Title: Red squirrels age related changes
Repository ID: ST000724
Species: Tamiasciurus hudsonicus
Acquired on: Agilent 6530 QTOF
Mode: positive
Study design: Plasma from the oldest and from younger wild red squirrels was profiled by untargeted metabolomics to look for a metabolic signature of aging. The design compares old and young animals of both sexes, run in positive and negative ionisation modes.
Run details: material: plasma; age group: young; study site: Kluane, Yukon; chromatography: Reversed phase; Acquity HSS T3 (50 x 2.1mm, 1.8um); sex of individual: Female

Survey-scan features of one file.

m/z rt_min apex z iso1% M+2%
567.952 15.67 2.8e3 3 88 -
544.318 15.68 4.3e3 - - -
361.205 15.68 3.3e3 - - -
143.964 15.69 5.9e3 - - -
251.126 15.73 7.0e3 - - -
302.233 15.74 4.5e3 - - -
549.237 15.74 3.6e3 - - -
571.217 15.74 2.8e3 - - -
480.278 15.76 3.5e3 1 36 -
546.313 15.76 3.5e3 - - -
465.173 15.77 5.7e3 1 34 -
437.218 15.77 4.7e3 - - -
477.215 15.77 4.6e3 1 31 -
249.150 15.77 3.6e3 - - -
809.962 15.77 3.4e3 - - -
387.214 15.78 1.1e4 1 23 -
540.652 15.78 2.9e3 - - -
560.312 15.79 1.3e4 - - -
558.659 15.79 4.4e3 1 23 -
561.969 15.80 1.3e4 3 86 -
540.313 15.80 6.1e3 - - -
365.233 15.80 4.4e3 1 29 -
831.462 15.80 4.1e3 2 80 -
559.962 15.80 3.9e3 - - -
315.137 15.80 2.9e3 - - -
560.648 15.82 1.0e4 3 53 -
252.157 15.82 7.8e3 1 19 -
558.994 15.82 4.6e3 - - -
828.975 15.82 2.8e3 2 95 -
230.175 15.83 5.1e3 - - -
539.981 15.83 6.2e3 - - -
195.172 15.83 3.0e3 - - -
181.122 15.84 4.6e3 1 13 -
235.160 15.85 1.8e4 - - -
177.164 15.85 4.0e3 - - -
85.066 15.85 3.3e3 - - -
535.254 15.86 4.2e3 1 43 19
184.989 15.88 5.4e3 - - -
211.132 15.91 5.0e3 1 16 -
831.473 15.92 2.9e3 - - -
574.988 15.93 1.2e4 - - -
272.187 15.93 5.6e3 1 21 -
255.160 15.93 1.5e4 1 17 31
554.656 15.93 6.2e3 3 92 -
575.655 15.93 4.7e3 - - -
256.162 15.94 2.9e3 - - -
576.643 15.95 1.0e4 3 86 -
575.321 15.95 9.1e3 1 13 55
477.211 15.96 9.1e3 1 25 -
437.218 15.96 8.6e3 1 35 12
387.214 15.96 5.5e3 1 26 -
573.332 15.96 4.0e3 3 73 -
365.232 15.96 3.5e3 - - -
419.209 15.97 2.9e3 1 33 -
237.149 15.98 4.2e3 - - -
168.983 15.98 3.0e3 - - -
509.355 16.01 4.4e3 1 30 -
228.163 16.04 2.9e3 - - -
575.661 16.05 2.9e3 - - -
271.087 16.06 7.3e3 - - -
245.116 16.06 5.1e3 1 16 -
209.117 16.07 5.6e3 - - -
309.077 16.07 4.3e3 1 21 -
133.557 16.07 4.0e3 - - -
591.320 16.08 8.9e3 3 80 -
589.662 16.08 7.8e3 3 89 -
569.329 16.08 4.7e3 3 90 -
471.225 16.08 6.0e3 1 28 -
493.209 16.09 1.2e4 1 27 -
488.250 16.09 3.0e3 1 38 -
255.165 16.10 1.3e4 1 17 -
223.133 16.11 8.5e3 - - -
307.157 16.11 3.5e3 - - -
281.175 16.11 3.3e3 - - -
237.149 16.12 1.4e4 1 13 -
275.129 16.14 3.3e3 - - -
514.283 16.15 4.5e3 - - -
207.136 16.15 3.4e3 1 19 -
253.148 16.15 2.8e3 - - -
569.201 16.17 5.9e3 1 37 14
547.220 16.17 5.5e3 - - -
145.955 16.17 2.9e3 - - -
605.996 16.19 5.7e3 3 84 -
584.006 16.19 4.3e3 3 90 -
274.185 16.20 7.7e3 - - -
604.338 16.20 6.0e3 3 88 -
535.253 16.21 4.9e3 - - -
319.252 16.21 3.6e3 - - -
451.198 16.22 4.2e3 1 29 -
451.194 16.23 4.1e3 - - -
235.167 16.24 4.9e3 1 20 -
237.149 16.24 4.0e3 - - -
184.989 16.25 6.1e3 - - -
305.174 16.27 3.1e3 1 20 28
349.275 16.28 4.1e3 - - -
348.275 16.28 1.8e4 1 23 -
425.217 16.30 3.1e3 - - -
619.014 16.31 4.2e3 3 90 -
149.004 16.31 2.9e3 - - -
598.682 16.33 3.3e3 3 86 -
620.670 16.34 3.6e3 3 100 -
183.078 16.35 3.3e3 - - -
515.297 16.37 1.7e4 1 32 -
421.274 16.37 1.3e4 1 34 -
403.261 16.37 5.7e3 1 31 -
589.198 16.39 7.0e3 1 38 -
295.105 16.39 5.2e3 2 41 -
568.276 16.40 1.3e4 1 34 10
605.165 16.40 5.0e3 1 31 34
253.145 16.40 3.5e3 - - -
604.162 16.40 3.2e3 - - -
595.215 16.40 2.9e3 1 32 -
417.226 16.40 2.8e3 - - -
533.239 16.41 5.9e3 1 31 -
253.148 16.41 3.6e3 - - -
634.024 16.41 3.0e3 - - -
299.199 16.43 2.8e3 1 23 -
384.276 16.44 1.5e4 1 27 -
635.346 16.44 2.8e3 3 94 -
301.217 16.46 8.6e3 1 26 -
230.096 16.47 6.2e3 - - -
530.306 16.48 5.9e3 1 39 -
511.163 16.51 1.2e4 1 25 25
363.250 16.51 4.8e3 1 31 -
501.212 16.51 4.4e3 1 34 -
137.060 16.52 1.0e4 1 12 -
510.157 16.52 8.8e3 - - -
474.271 16.52 8.7e3 1 33 -
541.197 16.52 6.7e3 1 29 -
495.197 16.52 6.1e3 1 26 -
476.221 16.52 4.7e3 2 63 -
421.225 16.52 3.1e3 1 32 -
323.258 16.53 8.7e3 1 24 -
211.133 16.54 3.3e3 - - -
376.270 16.55 8.5e3 - - -
171.138 16.57 3.6e3 - - -
299.164 16.58 1.3e4 1 20 -
193.121 16.58 3.1e3 - - -
143.961 16.62 6.9e3 - - -
451.194 16.62 5.1e3 1 25 -
235.168 16.62 4.0e3 - - -
139.965 16.63 3.1e3 - - -
404.208 16.64 1.0e4 1 33 -
223.167 16.68 5.8e3 - - -
289.179 16.70 2.9e3 - - -
140.990 16.70 2.8e3 - - -
237.148 16.72 6.2e3 - - -
195.138 16.73 1.1e4 1 14 -
227.165 16.73 8.0e3 - - -
239.161 16.73 4.1e3 - - -
253.143 16.73 5.9e3 1 19 -
235.132 16.73 5.6e3 - - -
213.150 16.73 4.9e3 - - -
271.090 16.75 4.9e3 1 22 -
240.069 16.75 3.7e3 - - -
263.129 16.76 1.8e4 - - -
271.087 16.77 5.3e3 1 21 -
277.143 16.78 6.1e3 1 18 -
110.009 16.78 4.4e3 - - -
194.118 16.78 7.5e3 - - -
357.204 16.78 3.7e3 1 26 -
295.189 16.81 1.1e4 1 16 -
201.185 16.82 4.2e3 - - -
175.112 16.83 1.8e4 1 17 -
107.029 16.84 3.3e3 - - -
571.216 16.85 8.7e3 1 30 -
373.202 16.86 6.2e3 1 22 -
279.159 16.88 7.2e3 1 21 -
361.234 16.88 5.3e3 1 29 -
235.134 16.89 5.8e3 1 20 -
317.211 16.92 3.4e3 - - -
457.244 16.93 1.4e4 1 29 8
479.233 16.93 1.3e4 1 26 8
281.210 16.93 8.9e3 1 22 -
329.192 16.93 3.8e3 1 23 -
285.187 16.94 3.6e3 - - -
201.184 16.95 4.2e3 1 18 -
295.225 16.95 4.1e3 1 22 -
263.199 16.95 3.9e3 - - -
288.290 16.96 9.1e3 1 20 -
353.231 16.97 1.6e4 1 20 -
307.189 16.98 3.9e3 - - -
398.104 17.00 5.6e3 - - -
327.182 17.01 1.4e4 1 19 -
192.073 17.01 1.3e4 2 22 -
399.111 17.01 7.9e3 1 25 -
429.145 17.01 5.7e3 1 23 -
383.145 17.01 4.5e3 1 24 -
151.148 17.01 4.4e3 1 14 -
345.198 17.01 3.9e3 - - -
125.132 17.02 5.5e3 - - -
95.086 17.02 3.0e3 - - -
331.192 17.04 5.8e3 1 31 -
139.966 17.04 2.9e3 - - -
313.182 17.05 1.4e4 1 23 -
303.232 17.05 5.0e3 1 26 -
319.225 17.06 3.2e3 - - -
288.202 17.06 2.9e3 - - -
324.243 17.07 3.5e3 - - -
359.219 17.08 7.0e3 1 26 -
351.214 17.08 2.9e3 - - -
245.175 17.09 3.7e3 - - -
142.064 17.09 2.8e3 - - -
342.264 17.10 5.0e3 - - -
227.165 17.11 5.8e3 1 20 -
437.217 17.11 3.7e3 1 27 -
289.143 17.13 1.3e4 1 16 -
235.134 17.13 1.1e4 1 18 -
299.201 17.13 6.5e3 1 31 -
339.195 17.13 4.2e3 1 25 -
185.153 17.14 4.9e3 1 14 -
225.149 17.14 3.9e3 1 18 -
301.215 17.14 3.7e3 - - -
383.171 17.14 3.4e3 - - -
167.143 17.14 3.0e3 - - -
517.243 17.15 4.2e3 - - -
233.152 17.16 4.1e3 1 21 -
113.964 17.16 4.1e3 - - -
223.166 17.17 7.3e3 - - -
552.338 17.17 4.9e3 1 32 -
201.184 17.17 4.4e3 1 20 -
257.173 17.17 3.8e3 1 19 -
531.224 17.17 3.3e3 - - -
347.222 17.18 6.8e3 - - -
369.204 17.18 4.1e3 1 27 -
274.275 17.19 1.2e4 1 21 -
295.227 17.20 3.9e3 1 19 -
353.231 17.21 1.2e4 1 22 -
426.248 17.21 3.1e3 - - -
259.097 17.21 3.1e3 - - -
181.159 17.23 2.9e3 1 23 -
239.163 17.23 8.4e3 1 18 -
199.170 17.23 5.8e3 1 20 -
143.961 17.24 7.5e3 - - -
259.173 17.25 5.3e3 1 22 -
332.280 17.26 3.1e3 - - -
443.236 17.27 5.0e3 - - -
168.983 17.27 3.3e3 - - -
207.137 17.28 3.9e3 - - -
287.189 17.28 3.6e3 - - -
818.091 17.28 3.0e3 3 122 -
309.169 17.28 1.5e4 1 19 -
142.967 17.30 5.7e3 - - -
193.123 17.30 3.0e3 - - -
343.176 17.31 6.5e3 - - -
158.007 17.31 2.9e3 - - -
315.195 17.32 5.9e3 1 24 -
355.193 17.32 3.0e3 1 31 -
318.301 17.33 3.0e3 - - -
349.201 17.34 3.8e3 1 31 -
126.977 17.35 9.4e3 - - -
371.186 17.35 3.6e3 1 26 -
335.196 17.38 2.9e3 1 25 -
263.162 17.38 5.2e3 1 21 -
235.159 17.38 3.5e3 - - -
129.983 17.43 2.8e3 - - -
359.220 17.44 3.3e3 1 26 24
186.985 17.44 2.9e3 - - -
253.146 17.45 4.6e3 - - -
283.175 17.46 5.8e3 1 26 -
311.187 17.48 1.8e4 1 20 -
230.248 17.48 1.2e4 1 18 -
223.167 17.48 9.4e3 - - -
289.144 17.48 4.2e3 1 23 -
183.174 17.48 3.0e3 - - -
201.185 17.48 3.8e3 1 18 -
155.080 17.49 3.5e3 - - -
239.165 17.49 3.4e3 - - -
315.115 17.49 3.0e3 - - -
134.565 17.50 7.6e3 - - -
268.123 17.50 3.6e3 - - -
273.103 17.51 1.0e4 1 16 -
373.200 17.51 4.6e3 - - -
158.055 17.53 1.1e4 2 23 -
149.060 17.54 9.1e3 - - -
279.056 17.54 5.2e3 - - -
234.589 17.54 3.9e3 - - -
217.085 17.54 3.9e3 - - -
271.227 17.55 5.4e3 1 23 -
357.205 17.56 5.1e3 1 32 -
317.206 17.58 1.1e4 1 21 -
277.181 17.59 6.3e3 1 19 -
290.269 17.60 1.8e4 1 19 -
274.274 17.61 6.0e3 1 21 -
375.246 17.61 3.4e3 - - -
140.994 17.61 2.8e3 - - -
405.237 17.62 3.6e3 - - -
430.317 17.64 4.2e3 - - -
372.274 17.65 4.4e3 - - -
405.254 17.67 6.5e3 - - -
334.295 17.67 6.1e3 1 22 -
399.218 17.67 4.7e3 - - -
96.962 17.67 4.1e3 - - -
373.208 17.67 3.6e3 - - -
128.988 17.68 7.1e3 - - -
409.167 17.68 4.3e3 1 27 -
439.211 17.68 4.3e3 1 34 -
557.237 17.69 8.2e3 1 38 -
172.170 17.73 1.0e4 1 13 -
389.200 17.73 3.6e3 - - -
235.167 17.73 3.3e3 1 21 -
249.183 17.73 5.5e3 1 22 -
519.259 17.74 6.8e3 1 33 10
461.255 17.75 1.0e4 1 31 10
329.212 17.76 4.6e3 1 33 21
369.206 17.77 4.2e3 - - -
343.200 17.77 3.9e3 - - -
301.285 17.78 4.6e3 1 21 -
251.165 17.79 1.6e4 1 18 -
233.153 17.79 1.0e4 1 16 -
287.127 17.79 3.7e3 - - -
167.013 17.80 6.2e3 - - -
587.247 17.81 1.2e4 1 36 9
315.197 17.81 8.4e3 1 23 -
355.190 17.81 7.9e3 - - -
565.265 17.81 7.8e3 1 35 -
389.232 17.81 4.8e3 - - -
295.191 17.83 1.0e4 - - -
279.102 17.83 5.3e3 1 19 -
345.205 17.83 4.1e3 - - -
317.205 17.84 1.0e4 1 24 -
375.216 17.84 5.1e3 1 19 -
289.143 17.85 7.8e3 1 15 -
261.146 17.85 4.8e3 1 19 -
430.316 17.85 4.4e3 1 33 -
335.221 17.86 3.7e3 1 25 -
230.248 17.87 1.3e4 1 18 -
421.274 17.87 8.3e3 1 30 10
353.230 17.87 4.7e3 1 23 -
158.998 17.88 1.2e4 - - -
357.204 17.88 8.9e3 1 27 -
515.298 17.88 7.4e3 1 37 -
389.203 17.91 4.6e3 - - -
275.163 17.92 9.9e3 1 19 -
235.170 17.93 5.9e3 1 21 -
223.134 17.93 5.1e3 - - -
171.138 17.93 4.8e3 - - -
153.128 17.93 4.1e3 - - -
461.255 17.93 3.9e3 1 30 -
519.259 17.93 3.0e3 1 37 -
266.085 17.94 3.2e3 - - -
186.985 17.94 2.9e3 - - -
561.235 17.94 1.5e4 1 34 -
300.096 17.94 3.7e3 2 51 -
583.217 17.95 1.6e4 1 37 12
385.203 17.95 6.5e3 1 31 -
529.209 17.95 3.1e3 - - -
405.264 17.97 5.3e3 1 30 -
373.201 17.98 4.6e3 1 27 -
333.206 17.99 4.5e3 1 26 -
221.152 17.99 3.2e3 - - -
828.063 18.01 7.2e3 - - -
663.051 18.01 4.1e3 1 36 -
833.811 18.01 3.0e3 - - -
660.058 18.02 9.9e3 1 13 -
435.291 18.02 8.4e3 1 36 -
453.301 18.02 5.9e3 1 36 -
660.458 18.02 4.8e3 - - -
834.059 18.02 4.6e3 2 83 -
663.452 18.02 4.3e3 - - -
663.252 18.02 3.9e3 - - -
662.851 18.02 3.7e3 1 58 -
810.584 18.02 3.2e3 2 85 -
824.322 18.03 1.7e4 - - -
828.312 18.03 1.4e4 2 122 -
659.858 18.03 8.7e3 1 20 -
822.071 18.03 5.0e3 - - -
828.564 18.04 1.8e4 2 72 -
660.258 18.04 7.2e3 - - -
659.657 18.04 5.7e3 1 54 -
409.258 18.04 5.2e3 1 27 -
663.650 18.04 3.1e3 - - -
838.050 18.04 2.9e3 2 74 -
368.280 18.04 9.2e3 1 33 -
479.335 18.04 4.7e3 1 33 -
834.309 18.04 4.2e3 2 70 -
519.329 18.05 6.1e3 1 38 -
761.065 18.09 3.9e3 2 68 -
258.207 18.09 3.0e3 - - -
280.190 18.10 3.9e3 - - -
143.961 18.11 8.1e3 - - -
351.216 18.12 6.4e3 1 28 -
679.296 18.13 2.9e3 1 45 -
344.280 18.14 1.3e4 1 25 -
261.184 18.14 7.2e3 1 20 -
932.107 18.14 5.4e3 - - -
932.506 18.14 4.2e3 - - -
345.280 18.14 3.0e3 - - -
203.179 18.14 3.0e3 - - -
267.159 18.14 7.7e3 1 14 -
932.308 18.14 5.4e3 - - -
227.166 18.14 3.7e3 - - -
931.909 18.14 3.4e3 - - -
959.118 18.14 3.2e3 1 42 -
796.270 18.15 1.0e4 - - -
241.180 18.15 3.5e3 - - -
959.515 18.15 3.4e3 - - -
618.384 18.16 4.7e3 1 37 -
281.175 18.16 3.6e3 1 19 -
795.605 18.17 1.4e4 3 132 -
